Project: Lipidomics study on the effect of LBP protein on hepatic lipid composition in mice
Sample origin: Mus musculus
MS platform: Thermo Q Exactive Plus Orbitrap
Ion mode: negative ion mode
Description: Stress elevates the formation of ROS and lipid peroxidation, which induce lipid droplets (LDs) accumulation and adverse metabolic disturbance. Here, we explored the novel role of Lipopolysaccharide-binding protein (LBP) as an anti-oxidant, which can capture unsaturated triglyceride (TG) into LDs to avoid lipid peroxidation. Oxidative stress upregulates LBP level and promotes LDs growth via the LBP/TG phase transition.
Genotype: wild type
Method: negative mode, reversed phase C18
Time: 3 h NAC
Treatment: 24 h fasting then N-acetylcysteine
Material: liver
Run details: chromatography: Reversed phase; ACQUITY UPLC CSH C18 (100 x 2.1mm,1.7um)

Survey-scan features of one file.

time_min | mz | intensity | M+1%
10.47 | 535.474 | 2.7e5 | -
10.47 | 715.512 | 2.3e5 | -
10.47 | 722.514 | 2.2e5 | -
10.47 | 741.527 | 2.2e5 | -
10.47 | 1183.720 | 1.9e5 | -
10.47 | 1233.734 | 1.9e5 | -
10.47 | 899.584 | 1.9e5 | -
10.47 | 726.543 | 1.4e5 | -
10.47 | 859.584 | 1.2e5 | -
10.47 | 827.518 | 9.5e4 | -
10.47 | 452.278 | 9.1e4 | -
10.47 | 746.513 | 8.4e4 | 66
10.47 | 894.549 | 7.1e4 | -
10.47 | 239.129 | 6.8e4 | -
10.49 | 613.517 | 9.3e5 | 41
10.49 | 711.522 | 5.2e5 | 50
10.49 | 664.514 | 3.5e5 | 45
10.49 | 667.497 | 3.5e5 | 41
10.49 | 827.565 | 3.4e5 | -
10.49 | 550.520 | 2.9e5 | -
10.49 | 865.579 | 2.7e5 | 60
10.49 | 710.503 | 2.0e5 | -
10.49 | 572.482 | 1.8e5 | -
10.49 | 922.581 | 1.7e5 | 55
10.49 | 797.590 | 1.2e5 | -
10.49 | 858.525 | 1.0e5 | 55
10.49 | 902.515 | 9.7e4 | -
10.49 | 782.499 | 7.8e4 | -
10.51 | 818.572 | 5.4e5 | -
10.51 | 754.532 | 5.1e5 | -
10.51 | 848.542 | 4.1e5 | -
10.51 | 866.628 | 4.0e5 | 72
10.51 | 765.441 | 3.2e5 | -
10.51 | 908.598 | 1.8e5 | 47
10.51 | 844.545 | 1.6e5 | -
10.51 | 932.642 | 8.8e4 | -
10.51 | 747.563 | 8.7e4 | -
10.53 | 753.563 | 6.8e5 | -
10.53 | 779.569 | 3.0e5 | -
10.53 | 762.545 | 2.5e5 | 55
10.53 | 814.597 | 2.3e5 | 39
10.53 | 574.499 | 2.2e5 | 30
10.56 | 928.531 | 2.2e5 | 72
10.56 | 1124.733 | 1.2e5 | -
10.56 | 730.575 | 1.2e5 | -
10.58 | 674.513 | 4.8e5 | 48
10.58 | 912.595 | 4.3e5 | 58
10.58 | 805.581 | 3.9e5 | -
10.58 | 1586.116 | 2.8e5 | -
10.58 | 810.598 | 2.7e5 | 54
10.58 | 892.481 | 2.4e5 | 44
10.58 | 626.537 | 2.4e5 | 42
10.58 | 1593.170 | 1.6e5 | -
10.58 | 693.513 | 1.4e5 | 67
10.58 | 1536.098 | 1.3e5 | 98
10.58 | 211.152 | 1.2e5 | -
10.58 | 616.509 | 1.2e5 | -
10.58 | 1560.099 | 1.1e5 | 112
10.58 | 922.515 | 1.0e5 | -
10.58 | 876.519 | 8.1e4 | -
10.58 | 211.403 | 6.3e4 | -
10.60 | 1562.116 | 2.9e5 | 105
10.60 | 1538.118 | 2.3e5 | -
10.60 | 868.481 | 1.8e5 | -
10.60 | 301.166 | 9.5e4 | -
10.60 | 738.545 | 9.2e4 | 44
10.60 | 1584.101 | 7.1e4 | -
10.60 | 1568.165 | 6.7e4 | -
10.63 | 906.624 | 3.9e5 | 69
10.63 | 904.531 | 2.3e5 | 51
10.63 | 892.645 | 2.3e5 | 54
10.63 | 950.611 | 1.7e5 | 75
10.63 | 829.578 | 1.1e5 | -
10.63 | 852.517 | 9.6e4 | -
10.63 | 217.014 | 8.8e4 | -
10.65 | 858.616 | 3.5e5 | -
10.65 | 926.613 | 2.3e5 | 67
10.65 | 798.527 | 2.2e5 | 50
10.65 | 612.515 | 8.8e4 | -
10.65 | 211.134 | 7.9e4 | -
10.67 | 622.542 | 3.6e5 | 53
10.67 | 786.609 | 3.6e5 | 48
10.67 | 1520.104 | 2.1e5 | 93
10.67 | 1544.102 | 1.2e5 | 61
10.67 | 880.503 | 1.2e5 | -
10.67 | 1134.709 | 7.7e4 | -
10.67 | 954.511 | 6.5e4 | -
10.69 | 1502.095 | 4.9e5 | 103
10.69 | 850.470 | 4.2e5 | 50
10.69 | 779.567 | 2.5e5 | -
10.69 | 1532.106 | 2.5e5 | 95
10.69 | 886.515 | 2.0e5 | 58
10.69 | 937.478 | 1.4e5 | 78
10.69 | 1524.078 | 1.4e5 | -
10.69 | 299.259 | 1.1e5 | -
10.69 | 648.558 | 9.1e4 | -
10.69 | 344.135 | 7.1e4 | -
10.71 | 848.543 | 7.0e5 | 52
10.71 | 676.547 | 3.6e5 | 43
10.71 | 908.640 | 3.0e5 | 57
10.71 | 844.549 | 2.5e5 | 45
10.71 | 800.551 | 2.4e5 | -
10.71 | 521.494 | 1.6e5 | 51
10.71 | 704.568 | 1.4e5 | -
10.71 | 740.605 | 1.2e5 | -
10.71 | 808.507 | 1.0e5 | -
10.74 | 1159.720 | 7.9e5 | 69
10.74 | 1210.736 | 1.6e5 | -
10.74 | 629.482 | 1.5e5 | -
10.74 | 1494.906 | 1.1e5 | 76
10.74 | 1133.706 | 7.5e4 | -
10.76 | 820.586 | 1.9e5 | -
10.76 | 725.558 | 1.2e5 | -
10.78 | 874.580 | 1.1e6 | 50
10.78 | 201.648 | 2.7e5 | -
10.78 | 796.564 | 1.7e5 | -
10.78 | 942.568 | 1.7e5 | -
10.78 | 773.609 | 1.6e5 | -
10.78 | 201.899 | 1.4e5 | -
10.78 | 201.654 | 1.3e5 | -
10.78 | 1513.140 | 7.1e4 | -
10.81 | 988.695 | 5.3e5 | 53
10.81 | 892.617 | 3.1e5 | -
10.81 | 657.510 | 2.9e5 | 43
10.81 | 897.633 | 2.3e5 | 61
10.81 | 894.623 | 2.2e5 | -
10.81 | 703.508 | 1.7e5 | -
10.81 | 1151.253 | 1.4e5 | -
10.81 | 1594.197 | 1.1e5 | 129
10.81 | 715.425 | 1.1e5 | -
10.81 | 1536.876 | 8.7e4 | -
10.81 | 207.412 | 6.8e4 | -
10.81 | 201.905 | 6.5e4 | -
10.83 | 702.544 | 8.9e5 | 49
10.83 | 871.619 | 8.2e5 | 49
10.83 | 906.608 | 5.1e5 | 46
10.83 | 704.515 | 4.1e5 | -
10.83 | 661.506 | 1.9e5 | -
10.83 | 651.477 | 1.9e5 | 41
10.83 | 793.599 | 1.4e5 | -
10.83 | 1151.753 | 7.8e4 | -
10.83 | 201.076 | 7.0e4 | -
10.83 | 1162.729 | 6.4e4 | -
10.85 | 467.411 | 6.7e5 | 34
10.85 | 655.497 | 5.6e5 | 42
10.85 | 870.623 | 4.1e5 | -
10.85 | 677.492 | 3.2e5 | 59
10.85 | 743.604 | 3.0e5 | 41
10.85 | 200.907 | 2.0e5 | -
10.85 | 1591.242 | 1.9e5 | 96
10.85 | 687.521 | 1.9e5 | 68
10.85 | 654.501 | 1.2e5 | -
10.85 | 201.158 | 9.6e4 | -
10.85 | 741.441 | 8.2e4 | -
10.85 | 916.573 | 7.8e4 | -
10.88 | 1620.215 | 4.1e5 | 110
10.88 | 822.580 | 3.1e5 | -
10.88 | 208.158 | 2.6e5 | -
10.88 | 1500.917 | 2.5e5 | 110
10.88 | 723.594 | 2.2e5 | -
10.88 | 833.704 | 2.1e5 | -
10.88 | 968.584 | 2.1e5 | 44
10.88 | 986.169 | 1.5e5 | -
10.88 | 208.409 | 1.5e5 | -
10.88 | 849.598 | 1.3e5 | -
10.88 | 962.565 | 9.5e4 | -
10.90 | 908.641 | 6.4e5 | 49
10.90 | 208.152 | 6.2e5 | 15
10.90 | 788.561 | 5.9e5 | -
10.90 | 772.588 | 3.7e5 | 56
10.90 | 208.403 | 3.0e5 | -
10.90 | 833.518 | 1.5e5 | -
10.90 | 1189.748 | 1.4e5 | -
10.90 | 973.667 | 7.7e4 | -
10.90 | 248.981 | 6.5e4 | -
10.90 | 816.576 | 6.4e4 | -
10.92 | 876.596 | 6.9e5 | 49
10.92 | 862.558 | 5.4e5 | 49
10.92 | 1014.712 | 4.9e5 | 54
10.92 | 598.542 | 3.5e5 | 46
10.92 | 1643.270 | 2.7e5 | 86
10.92 | 971.665 | 2.6e5 | -
10.92 | 301.225 | 2.0e5 | -
10.92 | 824.543 | 1.6e5 | 47
10.92 | 1582.179 | 1.6e5 | 112
10.92 | 568.531 | 1.2e5 | -
10.92 | 866.628 | 8.1e4 | -
10.94 | 795.641 | 3.7e5 | 50
10.94 | 213.915 | 3.5e5 | -
10.94 | 997.697 | 2.9e5 | 112
10.94 | 214.166 | 1.8e5 | -
10.94 | 614.519 | 1.6e5 | -
10.94 | 213.922 | 1.6e5 | -
10.94 | 296.434 | 9.7e4 | -
10.94 | 214.172 | 8.0e4 | -
10.96 | 845.631 | 1.7e5 | 65
10.96 | 861.671 | 1.6e5 | 60
10.99 | 1188.746 | 5.6e5 | -
10.99 | 687.469 | 2.0e5 | 45
10.99 | 991.635 | 1.7e5 | 64
